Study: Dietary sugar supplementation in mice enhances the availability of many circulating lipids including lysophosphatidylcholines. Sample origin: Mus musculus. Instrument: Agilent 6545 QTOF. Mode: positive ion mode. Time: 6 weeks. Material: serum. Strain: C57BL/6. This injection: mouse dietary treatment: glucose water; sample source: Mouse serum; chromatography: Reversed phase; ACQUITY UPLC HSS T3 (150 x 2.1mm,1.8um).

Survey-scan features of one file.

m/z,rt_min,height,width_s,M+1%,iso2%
515.4,26.59,1.2e3,3,-,-
283.3,26.59,1.1e3,13,-,-
836.6,26.59,3.7e2,29,-,-
672.4,26.63,3.7e2,9,-,-
980.6,26.67,2.8e2,2,-,-
529.4,26.69,7.7e2,55,-,-
478.4,26.70,4.6e2,43,-,-
908.6,26.72,3.3e2,8,-,-
672.4,26.75,3.3e2,5,-,-
952.6,26.76,2.7e2,5,-,-
283.3,26.79,1.1e3,4,-,-
515.4,26.81,1.3e3,5,-,-
526.4,26.81,3.3e2,6,-,-
570.5,26.81,2.7e2,5,-,-
482.4,26.83,2.9e2,4,-,-
700.4,26.83,2.7e2,7,-,-
283.3,26.86,8.7e2,2,-,-
766.5,26.87,2.1e2,4,-,-
836.6,26.88,3.3e2,6,-,-
744.5,26.92,3.6e2,10,-,-
515.4,26.93,1.4e3,6,-,-
283.3,26.93,9.3e2,5,-,-
283.3,26.98,9.0e2,2,-,-
